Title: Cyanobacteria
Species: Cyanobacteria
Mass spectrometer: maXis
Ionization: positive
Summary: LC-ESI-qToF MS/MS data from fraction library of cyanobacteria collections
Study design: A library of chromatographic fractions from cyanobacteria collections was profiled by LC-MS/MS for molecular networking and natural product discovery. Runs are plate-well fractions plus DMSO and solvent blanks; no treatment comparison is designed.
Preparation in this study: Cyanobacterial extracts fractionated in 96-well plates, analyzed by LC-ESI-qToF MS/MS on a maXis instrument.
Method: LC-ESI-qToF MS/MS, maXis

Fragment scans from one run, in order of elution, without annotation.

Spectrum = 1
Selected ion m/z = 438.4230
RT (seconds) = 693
#1 436.479; 58
#2 436.224; 91
#3 435.223; 48
#4 373.234; 54
#5 371.222; 48
#6 371.167; 100
#7 300.980; 56
#8 286.310; 68
#9 273.086; 48
#10 273.053; 58
#11 272.078; 56
#12 243.306; 58
#13 227.201; 64
#14 214.258; 65
#15 211.085; 49
#16 189.051; 49
#17 139.106; 53
#18 129.984; 49

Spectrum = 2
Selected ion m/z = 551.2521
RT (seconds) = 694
#1 549.331; 53
#2 522.792; 46
#3 517.333; 49
#4 504.247; 64
#5 503.264; 47
#6 493.543; 71
#7 492.548; 84
#8 486.937; 58
#9 483.378; 44
#10 481.260; 100
#11 283.321; 43
#12 282.312; 62
#13 271.150; 47
#14 254.280; 58
#15 209.035; 45
#16 199.093; 53
#17 184.110; 53
#18 130.159; 44

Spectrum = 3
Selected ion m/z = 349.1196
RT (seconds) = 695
#1 347.167; 29
#2 347.132; 100
#3 313.170; 31
#4 296.044; 32
#5 261.114; 26
#6 242.969; 35
#7 209.044; 26
#8 197.980; 28

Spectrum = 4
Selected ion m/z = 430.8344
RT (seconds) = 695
#1 429.315; 23
#2 429.241; 6
#3 429.163; 7
#4 393.298; 6
#5 374.262; 5
#6 372.224; 6
#7 364.928; 5
#8 311.290; 8
#9 275.188; 5
#10 263.163; 5
#11 244.080; 5
#12 227.075; 5
#13 226.952; 100
#14 211.239; 5
#15 189.166; 9
#16 165.104; 7
#17 164.109; 5
#18 158.963; 17

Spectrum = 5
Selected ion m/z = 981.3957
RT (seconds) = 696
#1 979.587; 7
#2 916.586; 12
#3 915.598; 26
#4 914.587; 77
#5 913.585; 100
#6 850.563; 6
#7 849.555; 10
#8 815.516; 6
#9 774.533; 7
#10 773.528; 15
#11 751.513; 8
#12 639.665; 7
#13 632.346; 6
#14 631.323; 6
#15 449.542; 6
#16 421.127; 8
#17 226.950; 7
#18 217.115; 6

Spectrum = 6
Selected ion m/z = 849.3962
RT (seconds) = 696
#1 847.576; 24
#2 846.600; 26
#3 846.512; 17
#4 845.571; 16
#5 715.191; 15
#6 688.497; 23
#7 603.309; 16
#8 547.308; 19
#9 546.310; 40
#10 545.308; 100
#11 427.297; 17
#12 294.939; 15
#13 291.189; 15
#14 267.174; 15
#15 265.962; 15
#16 243.943; 18
#17 226.950; 17
#18 158.963; 14

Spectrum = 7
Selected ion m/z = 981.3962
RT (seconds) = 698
#1 979.668; 3
#2 937.540; 4
#3 935.577; 6
#4 916.586; 5
#5 915.602; 19
#6 914.592; 44
#7 913.588; 100
#8 850.564; 9
#9 849.551; 12
#10 686.385; 2
#11 685.383; 7
#12 631.335; 5
#13 567.249; 3
#14 545.306; 3
#15 421.142; 3
#16 390.038; 2
#17 312.302; 3
#18 231.078; 3

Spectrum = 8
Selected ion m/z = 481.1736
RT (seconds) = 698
#1 479.356; 78
#2 478.784; 72
#3 478.298; 66
#4 462.528; 73
#5 447.289; 62
#6 441.302; 100
#7 440.393; 57
#8 437.229; 61
#9 423.234; 61
#10 349.213; 62
#11 324.902; 62
#12 311.146; 69
#13 298.154; 58
#14 281.106; 61
#15 266.096; 65
#16 256.310; 80
#17 226.950; 68
#18 216.091; 63

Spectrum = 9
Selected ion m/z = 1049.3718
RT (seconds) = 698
#1 1007.504; 11
#2 1004.536; 7
#3 989.586; 7
#4 917.557; 8
#5 916.605; 8
#6 915.595; 30
#7 914.591; 68
#8 913.589; 100
#9 850.567; 9
#10 849.552; 25
#11 774.515; 9
#12 773.511; 7
#13 685.369; 13
#14 585.325; 10
#15 449.227; 7
#16 359.329; 8
#17 259.102; 6
#18 226.945; 10

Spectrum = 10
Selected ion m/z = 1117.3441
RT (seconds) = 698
#1 1115.734; 7
#2 1114.789; 7
#3 1071.552; 15
#4 1025.556; 7
#5 915.602; 11
#6 914.588; 41
#7 913.589; 100
#8 850.552; 7
#9 849.546; 16
#10 725.350; 9
#11 688.614; 7
#12 585.313; 8
#13 563.521; 7
#14 430.924; 13
#15 389.229; 7
#16 313.273; 7
#17 297.220; 7
#18 226.954; 8

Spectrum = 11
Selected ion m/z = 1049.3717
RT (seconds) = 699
#1 1047.731; 5
#2 1047.642; 7
#3 1004.574; 5
#4 916.591; 6
#5 915.592; 33
#6 914.592; 47
#7 913.587; 100
#8 850.548; 6
#9 849.554; 11
#10 774.510; 7
#11 773.504; 5
#12 731.508; 5
#13 685.362; 7
#14 671.351; 6
#15 631.339; 6
#16 270.208; 6
#17 254.939; 5
#18 226.950; 5

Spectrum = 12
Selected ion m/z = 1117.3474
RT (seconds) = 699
#1 1077.510; 11
#2 1074.593; 11
#3 1073.549; 13
#4 1072.548; 25
#5 1071.544; 16
#6 1025.552; 15
#7 915.594; 36
#8 914.585; 83
#9 913.587; 100
#10 850.545; 13
#11 849.548; 21
#12 817.348; 13
#13 774.518; 12
#14 671.320; 10
#15 634.458; 10
#16 430.911; 11
#17 403.154; 13
#18 289.031; 10
